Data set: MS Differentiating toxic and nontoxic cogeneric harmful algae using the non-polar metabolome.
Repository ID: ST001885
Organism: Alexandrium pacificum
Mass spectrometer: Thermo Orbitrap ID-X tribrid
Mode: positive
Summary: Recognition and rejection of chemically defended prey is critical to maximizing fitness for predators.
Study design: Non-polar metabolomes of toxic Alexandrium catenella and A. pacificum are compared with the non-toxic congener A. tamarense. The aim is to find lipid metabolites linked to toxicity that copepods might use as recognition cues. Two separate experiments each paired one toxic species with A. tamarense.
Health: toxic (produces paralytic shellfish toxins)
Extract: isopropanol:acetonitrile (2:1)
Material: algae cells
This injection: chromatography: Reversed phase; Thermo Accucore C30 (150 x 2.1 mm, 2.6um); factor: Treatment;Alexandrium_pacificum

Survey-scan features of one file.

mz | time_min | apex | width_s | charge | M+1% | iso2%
1475.200 | 7.95 | 2.8e6 | 4 | 1 | 99 | 54
1501.216 | 7.95 | 2.0e6 | 4 | 1 | 87 | 58
830.724 | 7.95 | 1.8e6 | 8 | 1 | 61 | -
1600.177 | 7.95 | 1.5e6 | 4 | - | - | -
1022.818 | 7.95 | 1.1e6 | 4 | 1 | 65 | -
1602.184 | 7.95 | 8.6e5 | 3 | 1 | 41 | -
1773.484 | 7.96 | 1.9e6 | 6 | 1 | 54 | 40
1727.417 | 7.96 | 8.1e5 | 4 | 1 | 64 | -
996.801 | 7.96 | 4.5e6 | 5 | 1 | 83 | 29
764.749 | 7.96 | 3.5e6 | 4 | 1 | 49 | -
790.765 | 7.96 | 2.0e6 | 4 | 1 | 72 | 24
1000.869 | 7.96 | 9.2e5 | 2 | - | - | -
851.854 | 7.97 | 2.3e6 | 4 | 1 | 59 | -
865.870 | 7.97 | 1.6e6 | 4 | 1 | 63 | -
877.869 | 7.97 | 1.5e6 | 4 | 1 | 68 | -
891.885 | 7.97 | 1.4e6 | 3 | 1 | 50 | -
806.724 | 7.97 | 1.2e6 | 7 | 1 | 62 | -
1174.880 | 7.97 | 1.1e6 | 4 | 1 | 92 | 52
1824.510 | 7.97 | 1.1e6 | 3 | 1 | 56 | 39
1030.880 | 7.97 | 1.1e6 | 4 | 1 | 54 | -
1016.864 | 7.98 | 1.4e6 | 4 | 1 | 64 | 24
932.770 | 7.98 | 7.4e5 | 4 | 1 | 84 | -
951.741 | 7.99 | 9.8e5 | 4 | 1 | 73 | -
1162.901 | 8.00 | 1.8e6 | 8 | 1 | 82 | -
975.741 | 8.00 | 7.5e5 | 4 | 1 | 64 | -
944.770 | 8.01 | 2.4e6 | 4 | 1 | 67 | -
1186.901 | 8.01 | 7.4e5 | 10 | 1 | 103 | -
873.764 | 8.04 | 3.0e6 | 8 | 1 | 19 | -
1702.415 | 8.04 | 8.5e5 | 4 | 1 | 114 | 81
1697.460 | 8.05 | 1.8e6 | 4 | 1 | 114 | 64
1138.901 | 8.05 | 1.2e6 | 9 | 1 | 75 | -
966.848 | 8.05 | 1.2e6 | 3 | - | - | -
1587.482 | 8.05 | 8.6e5 | 4 | 1 | 93 | 90
1150.880 | 8.06 | 4.3e6 | 4 | 1 | 87 | 45
1500.125 | 8.06 | 3.4e6 | 4 | 1 | 83 | 51
1022.817 | 8.06 | 2.7e6 | 4 | 1 | 90 | 29
972.802 | 8.06 | 1.8e6 | 4 | 1 | 68 | 29
1189.920 | 8.06 | 1.5e6 | 9 | - | - | -
858.755 | 8.06 | 1.5e6 | 6 | 1 | 70 | 18
1601.180 | 8.06 | 1.5e6 | 4 | - | - | -
1671.444 | 8.06 | 1.4e6 | 4 | 1 | 116 | 69
1040.901 | 8.07 | 1.2e6 | 4 | 1 | 84 | 38
976.869 | 8.07 | 1.2e6 | 4 | 1 | 69 | 25
961.762 | 8.07 | 1.1e6 | 5 | 1 | 85 | 35
1647.444 | 8.07 | 1.1e6 | 4 | 1 | 109 | 68
899.710 | 8.07 | 1.1e6 | 3 | 1 | 61 | -
826.750 | 8.07 | 1.0e6 | 4 | 1 | 69 | -
1747.476 | 8.07 | 1.0e6 | 4 | 1 | 139 | 107
1720.466 | 8.08 | 2.7e6 | 4 | 1 | 139 | -
908.770 | 8.08 | 2.4e6 | 6 | 1 | 66 | 18
1026.885 | 8.08 | 2.1e6 | 4 | 1 | 85 | 37
964.833 | 8.08 | 2.1e6 | 4 | 1 | 60 | -
1621.429 | 8.08 | 1.7e6 | 4 | 1 | 115 | 66
852.765 | 8.08 | 1.3e6 | 4 | 1 | 66 | -
978.849 | 8.08 | 1.3e6 | 5 | 1 | 79 | -
1734.499 | 8.08 | 7.8e5 | 4 | 1 | 86 | 32
990.885 | 8.08 | 7.8e5 | 4 | 1 | 66 | -
1626.385 | 8.08 | 7.7e5 | 3 | 1 | 146 | 68
984.838 | 8.08 | 7.1e5 | 5 | 1 | 84 | -
832.739 | 8.08 | 4.4e6 | 4 | 1 | 58 | 18
707.634 | 8.08 | 2.2e6 | 4 | 1 | 48 | 11
808.754 | 8.08 | 1.8e6 | 4 | 1 | 58 | 18
850.786 | 8.09 | 1.4e6 | 4 | 1 | 51 | -
798.736 | 8.09 | 9.3e5 | 4 | - | - | -
773.663 | 8.10 | 4.6e6 | 4 | 1 | 54 | 14
797.733 | 8.10 | 4.5e6 | 4 | 1 | 13 | -
822.755 | 8.10 | 4.4e6 | 4 | 1 | 57 | 16
882.755 | 8.10 | 3.8e6 | 4 | 1 | 50 | 21
996.802 | 8.10 | 3.8e6 | 4 | 1 | 58 | 21
1550.353 | 8.10 | 2.6e6 | 3 | 1 | 102 | 74
1188.917 | 8.10 | 2.2e6 | 8 | - | - | -
1576.369 | 8.10 | 2.0e6 | 3 | 1 | 80 | 48
549.488 | 8.10 | 1.1e6 | 4 | 1 | 40 | -
523.472 | 8.10 | 9.8e5 | 6 | 1 | 55 | -
1733.496 | 8.10 | 7.3e5 | 4 | - | - | -
1519.382 | 8.11 | 3.1e6 | 3 | 1 | 104 | 67
495.441 | 8.11 | 1.4e6 | 4 | 1 | 24 | -
1524.337 | 8.11 | 1.3e6 | 3 | 1 | 106 | -
724.661 | 8.11 | 8.2e5 | 4 | 1 | 58 | -
1158.985 | 8.11 | 7.6e5 | 4 | 1 | 75 | -
1164.917 | 8.12 | 1.1e6 | 10 | 1 | 69 | 37
1482.273 | 8.13 | 1.6e6 | 3 | 1 | 82 | 57
1456.257 | 8.13 | 1.3e6 | 3 | 1 | 138 | -
1597.427 | 8.13 | 8.9e5 | 7 | 1 | 130 | 74
1400.092 | 8.13 | 8.9e5 | 3 | 1 | 75 | -
1477.317 | 8.14 | 4.3e6 | 3 | 1 | 101 | 55
854.760 | 8.14 | 1.6e6 | 4 | 1 | 52 | -
1674.463 | 8.14 | 8.5e5 | 2 | - | - | -
944.770 | 8.14 | 8.0e5 | 4 | 1 | 50 | -
727.638 | 8.16 | 3.0e6 | 4 | 1 | 47 | 11
1529.348 | 8.16 | 2.8e6 | 4 | 1 | 82 | 57
726.643 | 8.16 | 1.9e6 | 4 | 1 | 32 | 75
1579.364 | 8.16 | 1.8e6 | 4 | 1 | 92 | 50
173.448 | 8.16 | 1.1e6 | 9 | - | - | -
1624.448 | 8.16 | 1.0e6 | 3 | 1 | 52 | -
849.774 | 8.16 | 9.3e5 | 6 | - | - | -
756.690 | 8.17 | 4.4e6 | 5 | 1 | 50 | 12
1074.848 | 8.17 | 2.3e6 | 4 | 1 | 85 | 33
1090.904 | 8.17 | 1.9e6 | 4 | 1 | 79 | 24
1553.348 | 8.17 | 1.8e6 | 4 | 1 | 104 | 74
741.654 | 8.17 | 1.8e6 | 3 | 1 | 45 | -
742.674 | 8.17 | 1.5e6 | 6 | 1 | 66 | 17
1508.288 | 8.18 | 2.2e6 | 4 | 1 | 107 | 61
1663.498 | 8.18 | 8.1e5 | 4 | - | - | -
1559.307 | 8.18 | 7.3e5 | 4 | - | - | -
721.557 | 8.19 | 7.5e5 | 5 | 1 | 42 | -
982.822 | 8.19 | 1.2e6 | 3 | 1 | 63 | 24
875.710 | 8.19 | 8.8e5 | 3 | - | - | -
825.694 | 8.20 | 2.4e6 | 7 | 1 | 61 | -
894.812 | 8.20 | 1.1e6 | 3 | 1 | 80 | -
1190.932 | 8.21 | 1.5e6 | 8 | 1 | 72 | 40
958.822 | 8.21 | 1.3e6 | 4 | 1 | 82 | 20
920.828 | 8.21 | 1.2e6 | 6 | 1 | 50 | -
1214.932 | 8.21 | 9.8e5 | 8 | 1 | 88 | -
1794.485 | 8.22 | 1.6e6 | 4 | 1 | 150 | -
1556.367 | 8.22 | 1.0e6 | 3 | 1 | 59 | -
1560.318 | 8.22 | 7.3e5 | 3 | 1 | 114 | 43
898.787 | 8.23 | 1.5e6 | 2 | 1 | 81 | -
877.726 | 8.24 | 4.8e6 | 6 | 1 | 46 | 23
1100.864 | 8.24 | 2.5e6 | 4 | 1 | 79 | 34
954.791 | 8.24 | 2.0e6 | 4 | 1 | 60 | -
1088.885 | 8.24 | 1.4e6 | 7 | 1 | 55 | -
1167.936 | 8.24 | 9.1e5 | 9 | - | - | -
972.801 | 8.25 | 1.9e6 | 4 | 1 | 76 | 28
1706.446 | 8.25 | 9.5e5 | 5 | 1 | 109 | 67
1701.490 | 8.26 | 4.5e6 | 4 | 1 | 114 | 79
932.855 | 8.26 | 3.1e6 | 6 | 1 | 24 | -
900.802 | 8.26 | 2.8e6 | 4 | 1 | 74 | 13
1649.460 | 8.26 | 1.3e6 | 3 | 1 | 77 | 45
853.717 | 8.26 | 1.1e6 | 8 | - | - | -
856.775 | 8.27 | 4.4e6 | 5 | 1 | 53 | 25
1827.538 | 8.27 | 2.3e6 | 4 | 1 | 140 | 79
928.833 | 8.27 | 1.2e6 | 4 | 1 | 51 | -
1019.883 | 8.27 | 1.1e6 | 9 | 1 | 47 | -
1806.478 | 8.27 | 9.9e5 | 4 | 1 | 115 | -
926.853 | 8.27 | 7.5e5 | 6 | - | - | -
1675.475 | 8.28 | 4.0e6 | 4 | 1 | 108 | 74
950.818 | 8.28 | 2.2e6 | 6 | 1 | 88 | 34
1756.462 | 8.28 | 1.3e6 | 5 | 1 | 143 | 71
173.449 | 8.28 | 1.2e6 | 7 | - | - | -
1783.479 | 8.28 | 9.4e5 | 6 | - | - | -
1833.496 | 8.28 | 8.9e5 | 4 | - | - | -
878.817 | 8.28 | 8.8e5 | 7 | 1 | 69 | -
1699.476 | 8.28 | 8.8e5 | 3 | 1 | 105 | -
964.833 | 8.28 | 8.3e5 | 4 | - | - | -
1854.557 | 8.28 | 7.1e5 | 5 | - | - | -
1801.522 | 8.29 | 4.7e6 | 4 | 1 | 130 | 94
1775.507 | 8.29 | 3.7e6 | 3 | 1 | 134 | 109
808.739 | 8.29 | 2.2e6 | 6 | 1 | 62 | -
875.790 | 8.29 | 2.1e6 | 6 | 1 | 62 | -
1731.450 | 8.29 | 1.9e6 | 4 | 1 | 49 | 39
173.448 | 8.29 | 1.3e6 | 7 | - | - | -
978.849 | 8.29 | 1.3e6 | 5 | 1 | 70 | -
953.836 | 8.29 | 1.3e6 | 3 | - | - | -
1680.431 | 8.29 | 9.0e5 | 6 | 1 | 90 | -
1781.465 | 8.29 | 8.9e5 | 5 | - | - | -
927.856 | 8.29 | 8.2e5 | 4 | - | - | -
573.488 | 8.29 | 7.4e5 | 5 | - | - | -
928.744 | 8.30 | 3.3e6 | 8 | 1 | 38 | -
1115.904 | 8.30 | 8.0e5 | 17 | - | - | -
782.724 | 8.31 | 1.5e6 | 4 | 1 | 59 | -
959.826 | 8.31 | 1.3e6 | 4 | - | - | -
1730.447 | 8.31 | 1.2e6 | 6 | - | - | -
1782.474 | 8.31 | 1.0e6 | 7 | - | - | -
1735.517 | 8.31 | 8.6e5 | 4 | 1 | 115 | 87
1050.849 | 8.31 | 7.4e5 | 3 | 1 | 67 | -
908.807 | 8.33 | 3.9e6 | 4 | 1 | 68 | 23
1216.948 | 8.33 | 1.8e6 | 8 | 1 | 95 | -
1152.896 | 8.33 | 1.3e6 | 5 | 1 | 94 | 49
1166.932 | 8.33 | 1.0e6 | 7 | - | - | -
792.781 | 8.33 | 8.6e5 | 4 | 1 | 72 | -
879.886 | 8.33 | 8.1e5 | 3 | - | - | -
834.755 | 8.35 | 1.4e6 | 7 | 1 | 56 | -
953.757 | 8.36 | 2.0e6 | 4 | 1 | 68 | 26
1018.880 | 8.36 | 1.3e6 | 5 | - | - | -
1192.948 | 8.36 | 1.2e6 | 8 | 1 | 84 | 39
1868.504 | 8.36 | 1.2e6 | 4 | 1 | 127 | -
1032.895 | 8.36 | 9.0e5 | 5 | 1 | 83 | -
1090.901 | 8.39 | 1.1e6 | 17 | 1 | 72 | -
413.266 | 8.40 | 1.0e6 | 6 | 1 | 29 | -
1242.964 | 8.40 | 8.3e5 | 9 | 1 | 75 | 42
1114.901 | 8.41 | 7.2e5 | 15 | - | - | -
1000.833 | 8.41 | 3.4e6 | 4 | 1 | 79 | 29
929.757 | 8.41 | 1.7e6 | 3 | 1 | 63 | 25
903.741 | 8.41 | 1.3e6 | 3 | 1 | 54 | 23
994.880 | 8.41 | 1.1e6 | 3 | 1 | 70 | 25
1008.895 | 8.41 | 8.3e5 | 3 | 1 | 59 | 20
877.726 | 8.42 | 2.9e6 | 4 | 1 | 55 | 18
942.849 | 8.42 | 2.4e6 | 4 | 1 | 56 | -
968.864 | 8.42 | 9.6e5 | 4 | 1 | 86 | 35
982.880 | 8.42 | 7.1e5 | 4 | 1 | 75 | 25
956.864 | 8.43 | 1.8e6 | 3 | 1 | 66 | -
880.797 | 8.44 | 1.9e6 | 4 | 1 | 60 | 13
1677.491 | 8.45 | 9.2e5 | 4 | 1 | 113 | -
854.760 | 8.46 | 3.6e6 | 5 | 1 | 53 | 21
860.770 | 8.46 | 1.6e6 | 7 | 1 | 56 | -
1658.446 | 8.46 | 1.3e6 | 7 | 1 | 115 | 74
1580.187 | 8.46 | 8.8e5 | 4 | 1 | 117 | 63
1653.491 | 8.47 | 4.4e6 | 5 | 1 | 128 | 77
804.744 | 8.47 | 1.1e6 | 5 | 1 | 57 | -
864.802 | 8.47 | 9.8e5 | 5 | 1 | 58 | -
976.824 | 8.47 | 9.3e5 | 6 | 1 | 32 | -
1213.031 | 8.47 | 8.1e5 | 4 | - | - | -
850.786 | 8.48 | 4.9e6 | 5 | 1 | 70 | 25
878.817 | 8.48 | 2.3e6 | 4 | 1 | 62 | -
910.786 | 8.48 | 1.4e6 | 5 | 1 | 76 | 30
173.449 | 8.48 | 8.6e5 | 4 | - | - | -
895.698 | 8.48 | 7.6e5 | 6 | 1 | 67 | -
1632.431 | 8.49 | 4.1e6 | 4 | 1 | 112 | 75
1024.833 | 8.49 | 1.7e6 | 3 | 1 | 57 | 23
549.488 | 8.49 | 1.1e6 | 4 | 1 | 38 | -
577.519 | 8.49 | 9.8e5 | 4 | 1 | 48 | -
974.817 | 8.50 | 3.7e6 | 6 | 1 | 68 | -
1606.415 | 8.50 | 2.6e6 | 4 | 1 | 118 | 69
523.472 | 8.50 | 2.0e6 | 4 | 1 | 30 | -
1575.444 | 8.50 | 1.8e6 | 3 | 1 | 106 | 61
1140.917 | 8.50 | 1.3e6 | 10 | 1 | 71 | -
1631.489 | 8.50 | 1.1e6 | 4 | 1 | 38 | -
801.695 | 8.51 | 3.6e6 | 6 | 1 | 65 | 17
908.807 | 8.51 | 3.5e6 | 4 | 1 | 65 | 24
916.797 | 8.51 | 2.8e6 | 5 | 1 | 65 | 24
858.791 | 8.51 | 1.2e6 | 4 | 1 | 58 | -
1942.522 | 8.51 | 1.0e6 | 4 | 1 | 171 | -
1218.963 | 8.51 | 7.8e5 | 8 | - | - | -
882.791 | 8.53 | 2.8e6 | 4 | 1 | 64 | -
1679.507 | 8.53 | 1.8e6 | 5 | 1 | 125 | 75
958.880 | 8.54 | 4.1e6 | 4 | 1 | 63 | 24
902.817 | 8.54 | 1.6e6 | 4 | 1 | 74 | -
1705.522 | 8.54 | 1.2e6 | 3 | 1 | 115 | 61
1036.869 | 8.54 | 1.1e6 | 4 | 1 | 72 | 20
1684.462 | 8.54 | 8.2e5 | 6 | 1 | 117 | 68
972.802 | 8.55 | 3.6e6 | 4 | 1 | 70 | -
1092.917 | 8.56 | 1.8e6 | 8 | 1 | 83 | 28
1142.932 | 8.57 | 2.4e6 | 11 | 1 | 78 | 32
1116.917 | 8.57 | 2.3e6 | 11 | 1 | 77 | 24
877.805 | 8.57 | 9.5e5 | 10 | - | - | -
903.741 | 8.57 | 8.6e5 | 5 | 1 | 70 | 25
968.864 | 8.57 | 7.4e5 | 4 | 1 | 92 | 44
728.659 | 8.59 | 1.1e6 | 4 | 1 | 56 | 12
1147.888 | 8.59 | 7.6e5 | 7 | 1 | 84 | -
1154.911 | 8.62 | 3.7e6 | 4 | 1 | 88 | 33
1128.895 | 8.63 | 4.8e6 | 4 | 1 | 81 | 34
830.760 | 8.63 | 2.8e6 | 4 | 1 | 57 | 17
976.832 | 8.63 | 9.1e5 | 3 | 1 | 67 | -
862.786 | 8.64 | 1.0e6 | 7 | 1 | 67 | -
980.900 | 8.64 | 8.1e5 | 5 | 1 | 72 | 35
955.773 | 8.65 | 1.1e6 | 6 | 1 | 66 | 25
889.762 | 8.66 | 9.9e5 | 6 | 1 | 61 | 27
902.817 | 8.67 | 1.9e6 | 5 | 1 | 81 | 23
954.885 | 8.67 | 1.4e6 | 4 | 1 | 72 | 27
1040.885 | 8.67 | 1.1e6 | 9 | 1 | 52 | 18
968.901 | 8.67 | 1.0e6 | 4 | 1 | 78 | 29
1034.911 | 8.67 | 8.9e5 | 5 | 1 | 76 | 32
1020.895 | 8.67 | 8.9e5 | 6 | 1 | 84 | 28
1731.537 | 8.67 | 7.1e5 | 4 | 1 | 147 | 70
1786.509 | 8.67 | 7.0e5 | 4 | 1 | 119 | 79
836.770 | 8.68 | 3.6e6 | 5 | 1 | 58 | 18
1781.554 | 8.68 | 1.5e6 | 4 | 1 | 133 | 99
974.817 | 8.69 | 3.6e6 | 4 | 1 | 73 | -
1831.569 | 8.69 | 9.1e5 | 3 | 1 | 121 | 79
898.786 | 8.70 | 4.5e6 | 5 | 1 | 68 | -
952.833 | 8.70 | 1.4e6 | 4 | 1 | 96 | 38
810.755 | 8.70 | 1.1e6 | 4 | 1 | 78 | 26
1120.939 | 8.70 | 8.0e5 | 12 | - | - | -
754.729 | 8.72 | 1.3e6 | 4 | 1 | 47 | 15
1007.804 | 8.75 | 1.2e6 | 4 | 1 | 69 | 26
1123.888 | 8.75 | 8.7e5 | 12 | - | - | -
808.776 | 8.75 | 8.3e5 | 3 | 1 | 58 | -
1072.927 | 8.75 | 7.3e5 | 4 | 1 | 77 | -
856.776 | 8.76 | 3.2e6 | 4 | 1 | 65 | 18
981.788 | 8.76 | 1.8e6 | 4 | 1 | 67 | 22
1060.927 | 8.76 | 9.3e5 | 4 | 1 | 66 | -
1046.911 | 8.76 | 1.1e6 | 5 | 1 | 70 | 29
1118.932 | 8.77 | 2.7e6 | 15 | 1 | 78 | -
1026.849 | 8.77 | 8.1e5 | 4 | 1 | 84 | 23
1411.204 | 8.79 | 4.7e6 | 4 | 1 | 107 | 59
910.822 | 8.79 | 1.3e6 | 5 | 1 | 55 | 18
719.574 | 8.79 | 7.9e5 | 4 | 1 | 60 | 20
1168.948 | 8.80 | 3.3e6 | 12 | 1 | 97 | 31
369.352 | 8.80 | 1.7e6 | 4 | 1 | 33 | -
1042.901 | 8.80 | 1.7e6 | 7 | 1 | 64 | 20
1416.159 | 8.80 | 9.5e5 | 4 | 1 | 116 | 59
1144.948 | 8.81 | 2.0e6 | 13 | 1 | 83 | 33
1000.833 | 8.81 | 1.5e6 | 4 | 1 | 81 | -
413.266 | 8.81 | 1.3e6 | 9 | - | - | -
1173.903 | 8.81 | 7.7e5 | 7 | 1 | 93 | -
926.817 | 8.83 | 2.7e6 | 4 | 1 | 63 | 23
905.757 | 8.83 | 9.2e5 | 4 | 1 | 61 | 17
970.880 | 8.84 | 7.4e5 | 6 | 1 | 60 | -
879.811 | 8.87 | 3.8e6 | 5 | 1 | 15 | -
904.833 | 8.87 | 2.2e6 | 5 | 1 | 63 | 11
894.848 | 8.87 | 1.0e6 | 2 | - | - | -
1735.569 | 8.87 | 1.8e6 | 3 | 1 | 94 | 60
1714.509 | 8.87 | 1.7e6 | 4 | 1 | 106 | 68
577.519 | 8.87 | 1.3e6 | 4 | 1 | 45 | -
966.885 | 8.87 | 9.4e5 | 6 | 1 | 52 | 24
778.765 | 8.87 | 9.3e5 | 7 | - | - | -
1194.964 | 8.87 | 9.1e5 | 17 | 1 | 86 | -
871.716 | 8.87 | 7.7e5 | 3 | 1 | 58 | -
1688.494 | 8.88 | 2.4e6 | 4 | 1 | 127 | 76
906.849 | 8.88 | 1.6e6 | 5 | 1 | 61 | -
952.869 | 8.88 | 1.4e6 | 4 | 1 | 66 | 22
551.503 | 8.88 | 1.2e6 | 4 | 1 | 33 | -
1715.544 | 8.88 | 1.0e6 | 3 | 1 | 136 | 89
887.746 | 8.88 | 9.5e5 | 7 | 1 | 64 | 27
892.833 | 8.88 | 9.0e5 | 5 | 1 | 59 | -
1069.920 | 8.88 | 8.5e5 | 18 | - | - | -
932.864 | 8.88 | 7.2e5 | 4 | 1 | 70 | -
1657.523 | 8.90 | 2.8e6 | 4 | 1 | 111 | 62
1662.478 | 8.90 | 1.0e6 | 5 | 1 | 93 | 67
908.864 | 8.92 | 3.7e6 | 5 | 1 | 65 | 20
886.822 | 8.92 | 3.6e6 | 4 | 1 | 60 | 16
962.854 | 8.92 | 8.1e5 | 4 | 1 | 75 | -
829.726 | 8.93 | 3.1e6 | 5 | 1 | 56 | 19
902.817 | 8.93 | 2.2e6 | 9 | 1 | 63 | -
1006.916 | 8.93 | 8.1e5 | 4 | 1 | 70 | 28
664.603 | 8.94 | 8.9e5 | 4 | 1 | 45 | 16
1026.849 | 8.94 | 8.8e5 | 4 | 1 | 69 | 33
1096.947 | 8.94 | 7.5e5 | 4 | - | - | -
1120.948 | 8.95 | 4.5e6 | 7 | 1 | 77 | 30
1002.849 | 8.95 | 2.0e6 | 5 | 1 | 69 | 26
1311.172 | 8.95 | 9.3e5 | 3 | 1 | 107 | 56
1241.042 | 8.96 | 7.1e5 | 7 | - | - | -
1125.903 | 8.97 | 1.2e6 | 7 | 1 | 99 | 35
926.817 | 8.98 | 4.2e6 | 5 | 1 | 60 | 21
1175.919 | 8.98 | 1.9e6 | 8 | 1 | 76 | 36
1068.917 | 8.99 | 1.2e6 | 17 | - | - | -
804.781 | 9.00 | 1.9e6 | 5 | 1 | 56 | 19
874.859 | 9.00 | 1.0e6 | 6 | 1 | 69 | 19
888.874 | 9.00 | 8.1e5 | 5 | 1 | 60 | 23
1156.927 | 9.02 | 1.4e6 | 4 | 1 | 80 | 42
413.266 | 9.03 | 1.7e6 | 21 | - | - | -
884.807 | 9.05 | 1.2e6 | 4 | 1 | 60 | -
1151.919 | 9.05 | 7.9e5 | 10 | 1 | 101 | -
1094.932 | 9.06 | 1.4e6 | 15 | 1 | 80 | -
1201.935 | 9.06 | 1.1e6 | 11 | 1 | 80 | -
1146.964 | 9.07 | 2.5e6 | 10 | 1 | 78 | 34
1028.864 | 9.08 | 2.4e6 | 5 | 1 | 68 | 31
1198.986 | 9.08 | 1.4e6 | 10 | 1 | 29 | -
928.833 | 9.09 | 1.2e6 | 4 | - | - | -
983.804 | 9.09 | 9.3e5 | 5 | 1 | 74 | 32
912.838 | 9.10 | 2.3e6 | 4 | 1 | 58 | 26
864.802 | 9.10 | 1.3e6 | 5 | 1 | 60 | 18
1584.218 | 9.10 | 1.1e6 | 5 | 1 | 101 | 61
1022.911 | 9.10 | 3.6e6 | 4 | 1 | 69 | 26
972.896 | 9.10 | 3.6e6 | 4 | 1 | 64 | 22
907.773 | 9.10 | 3.6e6 | 5 | 1 | 63 | 19
1036.927 | 9.10 | 2.4e6 | 4 | 1 | 82 | 33
986.911 | 9.10 | 2.4e6 | 4 | 1 | 68 | 32
957.788 | 9.11 | 4.8e6 | 5 | 1 | 72 | 23
1196.979 | 9.11 | 3.9e6 | 10 | 1 | 85 | -
808.776 | 9.12 | 1.6e6 | 5 | 1 | 64 | 16
1172.979 | 9.13 | 2.0e6 | 10 | 1 | 83 | 37
1044.917 | 9.14 | 7.3e5 | 5 | 1 | 73 | -
787.715 | 9.15 | 1.5e6 | 5 | 1 | 49 | 22
852.838 | 9.15 | 1.2e6 | 4 | 1 | 63 | 22
862.823 | 9.15 | 1.1e6 | 5 | 1 | 67 | 18
926.817 | 9.15 | 9.8e5 | 5 | 1 | 68 | 22
866.854 | 9.15 | 8.8e5 | 4 | 1 | 86 | 15
841.762 | 9.16 | 7.4e5 | 2 | 1 | 67 | 20
836.807 | 9.17 | 3.3e6 | 4 | 1 | 55 | 17
1070.932 | 9.17 | 2.1e6 | 7 | 1 | 68 | -
1222.995 | 9.17 | 1.7e6 | 12 | - | - | -
1097.951 | 9.17 | 1.6e6 | 18 | 1 | 45 | -
906.885 | 9.17 | 9.0e5 | 4 | 1 | 52 | 23
834.791 | 9.20 | 3.1e6 | 5 | 1 | 61 | -
1054.880 | 9.21 | 4.0e6 | 4 | 1 | 75 | 30
888.838 | 9.22 | 9.3e5 | 4 | 1 | 65 | 19
1495.298 | 9.24 | 3.4e6 | 3 | 1 | 128 | 68
1500.253 | 9.24 | 7.8e5 | 4 | 1 | 108 | 63
1223.998 | 9.25 | 1.5e6 | 12 | 1 | 47 | -
954.849 | 9.25 | 1.3e6 | 4 | 1 | 59 | 25
905.836 | 9.26 | 4.7e6 | 4 | 1 | 20 | -
906.840 | 9.26 | 1.4e6 | 3 | - | - | -
1617.450 | 9.27 | 8.9e5 | 4 | 1 | 109 | 70
928.833 | 9.28 | 3.8e6 | 5 | 1 | 68 | 28
808.776 | 9.29 | 1.3e6 | 4 | 1 | 51 | 18
910.822 | 9.29 | 8.0e5 | 4 | 1 | 48 | 26
1739.601 | 9.30 | 1.7e6 | 3 | 1 | 129 | 79
1098.964 | 9.30 | 7.1e5 | 6 | - | - | -
1030.880 | 9.31 | 3.9e6 | 4 | 1 | 82 | 29
922.880 | 9.31 | 2.4e6 | 4 | 1 | 66 | 23
1096.948 | 9.31 | 2.1e6 | 18 | - | - | -
1080.895 | 9.31 | 1.9e6 | 3 | 1 | 80 | 32
936.896 | 9.31 | 1.9e6 | 4 | 1 | 66 | 22
857.757 | 9.31 | 1.9e6 | 4 | 1 | 63 | 21
1006.895 | 9.33 | 9.2e5 | 4 | 1 | 89 | -
876.875 | 9.33 | 8.6e5 | 3 | 1 | 44 | -
962.854 | 9.33 | 9.4e5 | 4 | 1 | 74 | 24
1048.948 | 9.34 | 2.5e6 | 4 | 1 | 74 | 28
794.681 | 9.34 | 2.4e6 | 4 | 1 | 63 | 23
1148.979 | 9.34 | 1.9e6 | 12 | 1 | 79 | -
806.796 | 9.34 | 1.2e6 | 4 | 1 | 59 | 23
706.650 | 9.34 | 9.9e5 | 3 | 1 | 43 | 15
974.911 | 9.34 | 9.5e5 | 4 | 1 | 81 | 27
909.788 | 9.34 | 9.4e5 | 4 | 1 | 72 | 19
988.927 | 9.34 | 8.5e5 | 4 | 1 | 62 | 22
1395.266 | 9.35 | 1.1e6 | 3 | 1 | 100 | 51
1184.958 | 9.37 | 1.1e6 | 3 | 1 | 87 | 44
1174.995 | 9.37 | 9.3e5 | 12 | 1 | 84 | -
